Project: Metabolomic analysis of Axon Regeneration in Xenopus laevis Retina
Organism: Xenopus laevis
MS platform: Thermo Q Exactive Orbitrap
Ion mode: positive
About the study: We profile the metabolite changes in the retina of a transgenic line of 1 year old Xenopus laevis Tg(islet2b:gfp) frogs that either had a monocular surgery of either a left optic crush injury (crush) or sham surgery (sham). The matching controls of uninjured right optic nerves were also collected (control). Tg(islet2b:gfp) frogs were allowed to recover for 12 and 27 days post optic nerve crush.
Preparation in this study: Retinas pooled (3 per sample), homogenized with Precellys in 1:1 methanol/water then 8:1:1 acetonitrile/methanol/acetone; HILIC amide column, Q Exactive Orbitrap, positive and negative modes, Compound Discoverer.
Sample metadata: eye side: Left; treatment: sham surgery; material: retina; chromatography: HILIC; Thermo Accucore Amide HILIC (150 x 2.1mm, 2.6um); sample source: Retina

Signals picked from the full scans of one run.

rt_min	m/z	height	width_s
4.32	233.2005	2.4e5	5
4.32	153.1382	2.3e5	5
4.32	195.1487	2.3e5	5
4.32	349.1821	2.2e5	5
4.32	100.0871	2.2e5	4
4.32	182.1283	2.1e5	5
4.32	141.1019	2.1e5	5
4.32	193.1331	2.1e5	5
4.32	166.1222	2.0e5	5
4.32	207.1365	2.0e5	5
4.32	79.9901	1.9e5	5
4.32	308.2421	1.9e5	5
4.32	346.3093	1.9e5	5
4.32	488.3565	1.9e5	5
4.32	261.1300	1.9e5	5
4.32	169.1331	1.9e5	5
4.32	144.1379	1.8e5	5
4.32	130.1588	1.8e5	5
4.32	202.1796	1.8e5	5
4.32	123.0790	1.8e5	5
4.32	227.1878	1.7e5	5
4.32	116.1070	1.7e5	5
4.32	476.3050	1.7e5	5
4.32	85.0764	1.7e5	5
4.32	493.3119	1.7e5	5
4.32	182.1899	1.7e5	5
4.32	358.2059	1.6e5	4
4.32	393.2082	1.6e5	6
4.32	708.4870	1.6e5	5
4.32	140.0945	1.6e5	6
4.32	99.0919	1.5e5	5
4.32	143.1176	1.5e5	5
4.32	228.2679	1.5e5	5
4.32	224.1751	1.5e5	5
4.32	154.0869	1.5e5	6
4.32	276.1409	1.5e5	5
4.32	123.0916	1.4e5	5
4.32	109.0761	1.4e5	5
4.32	277.1132	1.4e5	5
4.32	328.2318	1.4e5	5
